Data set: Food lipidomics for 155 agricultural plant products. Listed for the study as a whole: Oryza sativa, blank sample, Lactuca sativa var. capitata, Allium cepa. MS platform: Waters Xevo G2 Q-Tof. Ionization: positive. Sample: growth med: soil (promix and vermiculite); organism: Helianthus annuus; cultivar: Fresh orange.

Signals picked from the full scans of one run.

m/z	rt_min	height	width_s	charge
233.144	0.63	4.5e2	2	-
225.197	0.64	7.5e2	5	-
149.929	0.64	5.8e2	3	-
175.148	0.64	3.3e2	4	-
283.206	0.65	6.0e2	6	-
301.111	0.65	5.2e2	2	-
219.174	0.65	4.3e2	2	-
761.398	0.65	3.3e2	1	-
233.157	0.65	8.0e2	3	-
149.021	0.65	4.3e2	2	-
343.226	0.65	3.7e2	3	-
397.265	0.65	3.2e2	2	-
197.002	0.66	7.3e2	9	-
146.977	0.66	5.3e2	2	-
363.169	0.66	3.7e2	4	-
144.982	0.66	8.0e2	5	-
397.252	0.66	5.0e2	1	-
360.110	0.66	3.6e2	1	-
303.235	0.66	3.2e2	3	-
181.123	0.67	1.1e3	2	-
301.217	0.67	8.7e2	5	-
270.198	0.67	4.3e2	2	-
277.214	0.67	7.2e2	2	-
188.958	0.67	6.1e2	7	-
277.222	0.68	4.6e2	3	-
345.242	0.68	4.0e2	2	-
194.115	0.68	6.9e2	2	-
761.381	0.68	5.2e2	3	-
301.111	0.68	3.2e2	4	-
268.190	0.69	9.6e2	3	-
288.287	0.69	1.1e3	3	-
343.222	0.69	7.4e2	3	-
225.196	0.69	5.7e2	4	-
203.177	0.69	5.5e2	2	1
247.131	0.69	3.2e2	5	-
267.181	0.70	1.1e3	3	-
149.932	0.70	7.5e2	3	-
190.961	0.71	5.2e2	3	-
359.109	0.71	3.4e2	2	-
217.154	0.71	3.2e2	3	-
347.193	0.72	3.5e2	4	-
144.984	0.72	8.7e2	7	-
288.290	0.73	1.1e3	4	-
760.400	0.73	6.2e2	2	-
217.159	0.73	4.1e2	2	-
285.223	0.73	4.0e2	2	-
365.268	0.73	3.1e2	2	-
285.219	0.73	4.2e2	3	-
301.106	0.73	3.5e2	2	-
171.150	0.73	3.4e2	4	-
149.930	0.74	6.6e2	4	-
135.116	0.74	3.3e2	2	-
190.954	0.74	6.1e2	2	-
199.171	0.74	3.1e2	2	-
190.958	0.74	6.2e2	9	-
229.125	0.74	5.4e2	4	-
155.975	0.74	3.4e2	2	-
275.200	0.75	3.8e2	1	-
288.285	0.75	1.2e3	2	-
188.958	0.76	5.9e2	2	-
287.237	0.77	4.9e2	9	-
227.064	0.77	1.3e3	6	-
759.378	0.77	5.8e2	2	-
147.927	0.77	5.6e2	2	-
118.087	0.77	5.2e2	2	-
343.224	0.78	6.9e2	4	1
146.980	0.78	5.1e2	5	-
182.985	0.78	3.4e2	3	-
201.165	0.78	3.4e2	4	-
159.116	0.78	3.1e2	1	-
171.145	0.78	4.6e2	3	-
144.980	0.79	9.4e2	2	-
189.088	0.79	3.9e2	1	-
203.179	0.79	1.0e3	6	-
147.932	0.79	9.2e2	3	-
149.930	0.80	5.4e2	2	-
217.160	0.80	3.5e2	2	-
109.100	0.80	3.2e2	1	-
297.238	0.80	3.1e2	5	-
170.129	0.80	4.9e2	5	-
288.290	0.81	9.8e2	5	-
119.086	0.81	3.2e2	3	-
761.396	0.81	6.6e2	3	-
171.154	0.81	3.1e2	4	-
761.382	0.81	6.4e2	5	-
759.373	0.82	6.3e2	5	-
283.201	0.82	4.7e2	2	-
271.205	0.83	4.9e2	2	-
324.237	0.83	3.4e2	3	-
155.974	0.84	3.2e2	5	-
233.153	0.84	5.1e2	2	-
760.387	0.84	1.2e3	5	-
149.932	0.84	7.4e2	12	-
231.137	0.84	4.4e2	7	-
343.227	0.84	4.0e2	3	-
379.173	0.85	4.3e2	4	-
235.168	0.85	3.4e2	1	-
343.219	0.85	3.2e2	3	-
270.195	0.85	5.3e2	2	-
135.116	0.86	3.8e2	3	-
109.101	0.86	3.3e2	3	-
228.164	0.87	4.7e2	3	-
197.000	0.87	4.3e2	4	-
203.180	0.87	8.6e2	2	-
251.166	0.87	7.7e2	4	-
761.392	0.87	4.2e2	4	-
118.088	0.88	4.3e2	3	-
741.358	0.88	3.7e2	4	-
190.960	0.88	3.7e2	3	-
153.129	0.89	3.2e2	1	-
191.180	0.90	3.2e2	2	-
188.957	0.90	3.1e2	2	-
516.333	0.90	8.7e2	2	-
170.132	0.91	4.3e2	4	-
453.318	0.91	4.1e2	1	-
171.150	0.91	3.7e2	2	-
761.402	0.91	3.4e2	3	-
269.191	0.91	3.2e2	2	-
118.085	0.92	4.7e2	2	-
167.085	0.92	5.4e2	1	-
146.986	0.92	3.8e2	2	-
207.157	0.92	3.3e2	2	-
149.020	0.92	3.1e2	4	-
135.117	0.92	3.3e2	2	-
233.155	0.93	6.5e2	5	-
516.329	0.94	1.2e3	4	1
251.162	0.94	8.6e2	2	-
228.168	0.94	5.2e2	2	-
742.379	0.94	4.8e2	2	-
442.321	0.94	3.3e2	2	-
149.024	0.95	3.5e2	5	-
188.957	0.95	4.4e2	2	-
129.103	0.95	3.5e2	1	-
407.274	0.96	6.1e2	3	-
288.288	0.96	4.1e2	2	-
249.148	0.96	9.9e2	9	-
251.158	0.97	4.9e2	2	-
294.210	0.97	8.7e2	4	-
250.148	0.97	3.3e2	2	-
170.126	0.97	3.2e2	2	-
188.960	0.98	5.8e2	3	-
231.139	0.98	8.4e2	3	-
285.220	0.98	4.0e2	3	-
170.133	0.98	4.5e2	2	1
453.327	0.98	3.4e2	4	-
144.983	0.99	8.5e2	2	-
197.000	0.99	3.3e2	4	-
123.114	0.99	4.0e2	1	-
221.118	1.00	1.1e3	4	-
293.278	1.00	8.7e2	2	-
251.164	1.00	4.4e2	1	-
207.159	1.01	4.7e2	2	-
293.285	1.01	7.1e2	3	-
221.110	1.01	4.9e2	2	-
155.975	1.01	3.3e2	2	-
435.283	1.02	3.6e2	1	-
221.121	1.03	9.4e2	3	1
149.932	1.03	6.4e2	2	-
190.959	1.03	5.7e2	3	-
277.181	1.03	4.4e2	4	-
294.197	1.03	4.1e2	3	-
391.285	1.03	3.1e2	2	-
146.980	1.05	3.9e2	2	-
204.189	1.06	3.1e2	2	-
600.404	1.06	8.8e2	2	-
118.087	1.08	7.0e2	3	-
241.205	1.08	4.1e2	2	-
327.231	1.08	4.1e2	2	-
203.107	1.08	3.2e2	2	-
144.983	1.08	5.7e2	4	-
203.179	1.09	1.2e3	6	-
600.414	1.09	7.8e2	4	-
149.931	1.09	7.7e2	3	-
267.187	1.09	3.1e2	1	-
149.023	1.10	4.9e2	2	-
147.931	1.11	8.2e2	6	-
190.960	1.11	4.9e2	1	-
600.401	1.11	7.3e2	3	-
197.003	1.11	3.1e2	3	-
147.934	1.12	6.8e2	4	-
190.959	1.12	6.8e2	2	-
125.108	1.12	3.7e2	2	-
144.977	1.12	3.3e2	1	-
601.418	1.12	3.2e2	2	-
327.233	1.14	4.7e2	2	-
181.122	1.14	3.4e2	3	-
275.204	1.15	4.0e2	2	-
147.928	1.16	1.1e3	2	-
297.191	1.17	4.5e2	3	-
170.131	1.17	5.1e2	8	-
147.932	1.17	9.9e2	2	-
190.955	1.17	3.7e2	2	-
373.251	1.18	4.3e2	3	-
149.932	1.19	1.0e3	2	-
283.193	1.19	3.4e2	2	-
118.089	1.20	3.4e2	3	-
188.959	1.20	6.5e2	5	-
235.167	1.20	3.4e2	1	-
197.000	1.20	3.1e2	5	-
275.197	1.21	4.2e2	1	-
